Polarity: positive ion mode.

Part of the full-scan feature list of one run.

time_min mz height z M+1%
15.90 700.675 1.4e1 - -
15.91 927.251 2.3e1 - -
15.91 563.541 2.1e1 - -
15.91 645.607 1.8e1 - -
15.91 384.357 1.3e1 - -
15.91 101.009 1.2e1 - -
15.91 157.089 9.4e0 - -
15.91 569.477 7.1e0 - -
15.91 609.607 2.5e1 - -
15.91 603.565 2.1e1 - -
15.91 688.688 2.0e1 - -
15.91 657.609 1.5e1 - -
15.92 140.998 3.8e1 - -
15.92 591.573 3.0e1 - -
15.93 616.592 2.7e1 - -
15.94 568.580 3.7e1 - -
15.94 618.613 3.3e1 - -
15.94 562.535 3.3e1 - -
15.94 549.530 2.0e1 - -
15.94 593.582 1.9e1 - -
15.94 678.682 1.8e1 - -
15.94 103.958 1.6e1 - -
15.94 544.486 1.3e1 - -
15.94 555.592 1.2e1 - -
15.94 733.742 7.1e0 - -
15.95 527.527 1.4e1 - -
15.95 470.470 1.4e1 - -
15.95 453.789 1.2e1 - -
15.95 157.095 1.2e1 - -
15.95 114.018 1.0e1 - -
15.96 101.012 1.4e1 - -
15.96 507.488 9.1e0 - -
15.97 661.656 2.5e1 - -
15.97 546.510 2.3e1 - -
15.97 145.958 2.2e1 - -
15.97 670.642 1.6e1 - -
15.97 105.953 1.3e1 - -
15.97 124.086 8.1e0 - -
15.97 562.546 3.4e1 - -
15.97 596.615 3.3e1 - -
15.97 574.534 3.2e1 - -
15.97 548.529 2.6e1 - -
15.97 406.346 2.5e1 - -
15.97 520.504 2.3e1 - -
15.97 600.556 2.0e1 - -
15.97 525.530 1.7e1 - -
15.97 149.032 1.1e1 - -
15.97 683.637 8.1e0 - -
15.98 658.643 2.2e1 - -
15.98 621.608 2.1e1 - -
15.98 614.551 2.0e1 - -
15.98 615.560 1.7e1 - -
15.98 556.581 1.6e1 - -
15.98 523.499 1.4e1 - -
15.98 110.022 1.1e1 - -
15.99 576.568 3.0e1 - -
15.99 616.582 3.0e1 - -
15.99 136.026 1.3e1 - -
15.99 393.306 8.1e0 - -
15.99 129.998 5.1e0 - -
16.00 624.640 3.2e1 - -
16.00 656.624 2.3e1 - -
16.00 696.665 1.5e1 - -
16.00 147.942 1.5e1 - -
16.01 672.645 2.2e1 - -
16.01 688.682 1.7e1 - -
16.01 102.095 8.8e0 - -
16.02 582.596 3.6e1 - -
16.02 662.657 3.4e1 - -
16.02 644.619 2.3e1 - -
16.02 637.647 1.9e1 - -
16.02 391.304 1.6e1 - -
16.02 611.640 1.4e1 - -
16.02 112.087 7.1e0 - -
16.02 581.590 3.0e1 - -
16.02 542.564 1.8e1 - -
16.02 484.489 1.3e1 - -
16.02 700.702 1.2e1 - -
16.03 618.604 3.6e1 - -
16.03 536.521 3.4e1 - -
16.03 650.653 3.1e1 - -
16.03 223.994 2.8e1 - -
16.03 112.517 2.8e1 - -
16.03 528.545 1.8e1 - -
16.04 406.341 2.9e1 - -
16.04 534.500 2.4e1 - -
16.04 217.109 1.1e1 - -
16.05 648.648 2.9e1 - -
16.05 546.502 1.8e1 - -
16.05 619.440 8.1e0 - -
16.06 607.609 3.2e1 - -
16.06 630.602 2.8e1 - -
16.06 540.567 2.8e1 - -
16.06 605.586 2.6e1 - -
16.06 586.535 1.7e1 - -
16.06 645.598 1.3e1 - -
16.06 142.102 5.1e0 - -
16.07 632.621 3.4e1 - -
16.07 548.522 2.8e1 - -
16.07 563.554 2.8e1 - -
16.07 609.621 2.6e1 - -
16.07 574.547 2.2e1 - -
16.07 508.506 2.0e1 - -
16.07 170.099 1.2e1 - -
16.07 241.892 5.1e0 - -
16.08 634.640 3.6e1 - -
16.08 555.582 2.2e1 - -
16.08 589.558 1.8e1 - -
16.08 550.541 3.7e1 - -
16.08 595.600 3.3e1 - -
16.08 510.517 2.7e1 - -
16.08 690.679 2.2e1 - -
16.08 587.536 1.7e1 - -
16.08 714.663 1.1e1 - -
16.09 182.965 3.2e1 - -
16.09 744.729 1.0e1 - -
16.10 524.520 3.7e1 - -
16.10 567.577 2.5e1 - -
16.10 690.691 2.4e1 - -
16.10 391.293 1.6e1 - -
16.10 670.670 1.3e1 - -
16.10 101.011 8.2e0 - -
16.11 138.979 1.2e1 - -
16.12 608.612 3.8e1 - -
16.12 622.634 3.6e1 - -
16.12 636.661 3.5e1 - -
16.12 568.571 3.3e1 - -
16.12 666.675 3.2e1 - -
16.12 588.553 2.7e1 - -
16.12 680.693 2.0e1 - -
16.13 553.558 2.6e1 - -
16.13 619.609 2.3e1 - -
16.13 546.501 1.8e1 - -
16.13 124.089 8.1e0 - -
16.13 529.483 6.1e0 - -
16.13 562.550 3.1e1 - -
16.13 223.997 2.4e1 - -
16.13 508.481 2.3e1 - -
16.13 649.640 1.7e1 - -
16.13 115.974 1.1e1 - -
16.13 286.923 6.4e0 - -
16.14 674.669 2.7e1 - -
16.14 662.667 2.5e1 - -
16.14 672.653 2.4e1 - -
16.14 136.026 1.3e1 - -
16.14 693.725 1.0e1 - -
16.15 596.610 3.6e1 - -
16.15 554.568 3.5e1 - -
16.15 406.340 2.5e1 - -
16.15 498.511 2.2e1 - -
16.15 487.372 1.4e1 - -
16.16 610.632 3.1e1 - -
16.16 539.549 2.6e1 - -
16.16 569.597 1.8e1 - -
16.16 629.591 1.5e1 - -
16.16 559.511 1.2e1 - -
16.17 593.585 2.8e1 - -
16.17 626.587 2.2e1 - -
16.17 601.552 2.1e1 - -
16.17 511.505 1.2e1 - -
16.17 171.151 9.1e0 - -
16.18 540.555 3.8e1 - -
16.18 565.560 2.4e1 - -
16.18 673.632 1.4e1 - -
16.18 229.146 1.1e1 - -
16.18 640.567 1.1e1 - -
16.19 575.536 2.1e1 - -
16.19 636.635 3.5e1 - -
16.19 512.522 3.0e1 - -
16.19 617.595 2.3e1 - -
16.19 657.619 1.7e1 - -
16.19 112.521 1.6e1 - -
16.19 112.093 1.2e1 - -
16.19 752.720 9.1e0 - -
16.20 243.892 3.4e1 - -
16.20 618.598 3.1e1 - -
16.20 250.176 1.3e1 - -
16.21 664.681 3.8e1 - -
16.21 552.550 3.7e1 - -
16.21 538.535 3.6e1 - -
16.21 574.543 2.9e1 - -
16.21 514.522 1.8e1 - -
16.21 686.641 1.5e1 - -
16.21 927.278 1.3e1 - -
16.21 241.894 6.1e0 - -
16.22 602.570 3.3e1 - -
16.22 661.631 2.0e1 - -
16.22 555.572 1.5e1 - -
16.22 715.206 1.4e1 - -
16.22 190.905 5.1e0 - -
16.23 699.599 1.4e1 - -
16.24 604.591 3.8e1 - -
16.24 182.196 2.6e1 - -
16.24 496.491 2.1e1 - -
16.24 560.519 1.9e1 - -
16.24 639.676 1.7e1 - -
16.24 634.630 3.6e1 - -
16.24 595.602 2.6e1 - -
16.24 702.534 8.1e0 - -
16.25 593.591 2.9e1 - -
